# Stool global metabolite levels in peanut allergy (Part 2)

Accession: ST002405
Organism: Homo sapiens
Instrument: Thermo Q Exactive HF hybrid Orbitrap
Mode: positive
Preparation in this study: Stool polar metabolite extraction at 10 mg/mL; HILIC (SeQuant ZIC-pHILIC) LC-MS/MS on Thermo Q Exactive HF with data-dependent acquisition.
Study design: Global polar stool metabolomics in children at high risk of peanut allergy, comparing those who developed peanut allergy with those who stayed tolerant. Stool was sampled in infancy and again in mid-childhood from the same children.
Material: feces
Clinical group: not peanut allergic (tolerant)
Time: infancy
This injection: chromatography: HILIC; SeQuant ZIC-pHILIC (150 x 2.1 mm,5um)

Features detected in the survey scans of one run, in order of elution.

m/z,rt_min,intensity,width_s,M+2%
130.087,5.08,1.7e5,23,-
264.125,5.08,1.5e5,41,-
150.059,5.08,1.4e5,14,-
234.153,5.08,1.3e5,17,-
216.143,5.08,1.2e5,9,-
217.119,5.08,1.1e5,20,-
192.085,5.08,9.7e4,9,-
134.081,5.08,9.5e4,19,-
255.097,5.08,9.5e4,10,-
168.077,5.08,8.9e4,20,-
287.159,5.10,2.9e5,52,-
163.133,5.10,2.5e5,35,-
270.156,5.10,2.2e5,44,-
156.066,5.10,1.9e5,35,-
292.174,5.10,1.9e5,39,-
163.087,5.10,1.8e5,28,-
115.050,5.10,1.5e5,12,-
140.071,5.10,1.1e5,21,-
100.113,5.10,9.8e4,12,-
196.064,5.10,9.8e4,15,-
318.146,5.10,9.6e4,14,-
317.162,5.10,9.6e4,13,-
327.007,5.10,9.4e4,25,-
468.179,5.10,8.8e4,22,-
263.102,5.12,6.4e5,25,-
99.056,5.12,2.2e5,8,-
279.135,5.12,1.9e5,12,-
145.097,5.12,1.8e5,18,-
368.117,5.12,1.7e5,11,-
193.108,5.12,1.6e5,17,-
354.287,5.12,1.6e5,62,-
130.050,5.12,1.4e5,23,-
195.066,5.12,1.1e5,19,-
318.144,5.12,1.0e5,26,-
227.176,5.12,9.9e4,22,-
191.082,5.15,7.1e5,22,-
302.197,5.15,2.9e5,33,-
221.067,5.15,1.1e5,11,-
338.343,5.15,9.7e4,24,-
270.154,5.18,2.7e5,33,-
193.123,5.18,1.2e5,9,-
115.051,5.18,1.1e5,9,-
722.282,5.18,1.0e5,28,-
204.186,5.18,9.0e4,14,-
220.137,5.20,5.6e5,38,-
340.243,5.20,3.0e5,8,-
167.082,5.20,2.3e5,10,-
211.108,5.20,1.7e5,23,-
368.109,5.20,1.6e5,43,-
107.049,5.20,1.4e5,45,-
202.129,5.20,1.3e5,30,-
386.204,5.20,1.3e5,34,-
247.111,5.20,1.3e5,27,-
326.206,5.20,1.2e5,15,-
215.081,5.20,9.5e4,17,-
222.060,5.20,9.1e4,21,-
248.112,5.20,9.0e4,18,-
229.144,5.20,8.7e4,40,-
154.061,5.22,5.4e5,21,17
324.109,5.22,5.3e5,16,-
116.071,5.22,5.3e5,25,-
253.064,5.22,4.5e5,22,-
99.056,5.22,2.9e5,12,-
403.136,5.22,2.7e5,33,-
403.140,5.22,2.4e5,31,-
292.175,5.22,2.0e5,18,-
147.077,5.22,1.7e5,21,-
300.182,5.22,1.6e5,44,-
317.159,5.22,1.3e5,23,-
149.081,5.22,1.3e5,12,-
248.114,5.22,1.2e5,24,-
365.190,5.22,1.0e5,43,-
340.247,5.25,4.6e5,33,-
234.134,5.25,4.3e5,39,-
364.128,5.25,3.7e5,28,-
120.045,5.25,3.6e5,22,-
229.119,5.25,3.5e5,26,-
146.027,5.25,3.3e5,26,-
287.161,5.25,2.9e5,9,-
247.174,5.25,2.8e5,34,-
411.172,5.25,2.3e5,46,-
166.108,5.25,2.1e5,28,-
742.262,5.25,2.0e5,29,-
368.106,5.25,1.8e5,36,-
300.179,5.25,1.6e5,52,-
193.108,5.25,1.3e5,10,-
281.183,5.25,1.3e5,18,-
761.305,5.25,1.0e5,12,-
157.098,5.25,1.0e5,11,-
95.013,5.25,9.5e4,24,-
204.087,5.27,3.5e5,44,-
384.121,5.27,2.7e5,40,-
411.168,5.27,2.2e5,31,-
230.159,5.27,2.0e5,36,-
146.981,5.27,1.9e5,22,-
151.095,5.27,1.6e5,17,-
705.235,5.27,1.3e5,30,-
267.133,5.27,1.3e5,37,-
209.084,5.27,1.3e5,7,-
551.223,5.27,1.3e5,24,-
124.064,5.27,9.8e4,15,-
378.088,5.27,9.3e4,7,-
207.159,5.27,8.8e4,16,-
150.055,5.31,3.1e5,24,-
126.055,5.31,2.4e5,10,-
325.101,5.31,1.9e5,22,-
214.091,5.31,1.7e5,51,-
386.200,5.31,1.5e5,42,-
134.082,5.31,1.3e5,26,-
292.676,5.31,1.3e5,6,-
425.144,5.31,1.3e5,18,-
374.252,5.31,1.2e5,15,-
157.097,5.31,1.1e5,11,-
234.088,5.31,9.1e4,26,-
263.103,5.33,6.0e5,19,-
701.238,5.33,4.1e5,29,-
222.099,5.33,2.8e5,24,-
283.109,5.33,2.3e5,46,-
189.069,5.33,2.0e5,40,-
226.128,5.33,1.7e5,11,-
70.066,5.33,1.3e5,6,-
420.185,5.33,1.2e5,27,-
201.112,5.33,1.1e5,9,-
280.137,5.33,9.8e4,19,-
682.260,5.33,9.7e4,21,-
743.266,5.33,9.7e4,12,-
365.134,5.33,9.6e4,8,-
166.073,5.35,6.3e5,25,-
338.118,5.35,4.3e5,27,-
721.286,5.35,3.4e5,28,-
347.089,5.35,2.2e5,23,-
90.056,5.35,2.1e5,29,-
245.149,5.35,2.0e5,42,-
270.090,5.35,1.8e5,28,-
266.140,5.35,1.6e5,26,-
144.066,5.35,1.5e5,25,-
242.047,5.35,1.4e5,28,-
148.097,5.35,1.3e5,23,-
298.130,5.35,1.3e5,14,-
241.118,5.35,1.1e5,29,-
244.155,5.35,1.0e5,7,-
253.117,5.35,1.0e5,31,-
425.148,5.35,1.0e5,17,-
321.089,5.35,9.4e4,35,-
551.218,5.35,9.2e4,34,-
281.684,5.35,9.1e4,6,-
253.065,5.38,4.2e5,13,-
181.085,5.38,3.4e5,11,-
122.060,5.38,2.0e5,19,-
519.216,5.38,1.5e5,14,-
242.049,5.38,1.4e5,20,-
281.181,5.38,1.2e5,34,-
326.207,5.38,1.1e5,51,-
374.255,5.38,1.0e5,24,-
152.059,5.40,2.0e5,21,-
221.067,5.40,1.8e5,36,-
231.134,5.40,1.5e5,44,-
151.096,5.40,1.3e5,10,-
124.015,5.40,1.1e5,28,-
174.058,5.40,9.5e4,10,-
298.127,5.40,9.3e4,35,-
324.109,5.42,6.1e5,19,-
701.243,5.42,4.8e5,42,-
340.021,5.42,4.3e5,25,-
343.133,5.42,3.6e5,29,-
363.119,5.42,3.3e5,47,-
230.102,5.42,3.2e5,31,-
384.124,5.42,3.1e5,26,-
519.212,5.42,2.1e5,17,-
156.077,5.42,2.0e5,21,-
102.092,5.42,1.8e5,7,-
327.102,5.42,1.7e5,35,-
266.138,5.42,1.3e5,16,-
280.139,5.42,1.3e5,36,-
262.091,5.42,1.2e5,4,-
166.108,5.44,2.6e5,23,-
152.129,5.44,2.5e5,30,-
183.077,5.44,1.4e5,36,-
338.646,5.44,1.2e5,11,-
295.112,5.44,1.2e5,23,-
124.015,5.44,9.2e4,18,-
681.260,5.47,3.5e5,13,-
343.131,5.47,3.4e5,38,-
181.085,5.47,2.9e5,11,-
367.117,5.47,2.6e5,18,-
158.027,5.47,2.6e5,26,-
230.103,5.47,2.5e5,18,-
130.050,5.47,2.1e5,31,-
81.053,5.47,1.5e5,33,-
122.060,5.47,1.4e5,25,-
234.153,5.47,1.3e5,23,-
253.119,5.47,1.1e5,14,-
278.160,5.47,1.1e5,8,-
212.112,5.47,1.1e5,43,-
326.209,5.47,1.1e5,5,-
270.092,5.47,1.1e5,25,-
202.071,5.47,1.0e5,20,-
186.077,5.49,5.3e5,39,-
339.102,5.49,4.2e5,23,-
338.118,5.49,3.9e5,19,-
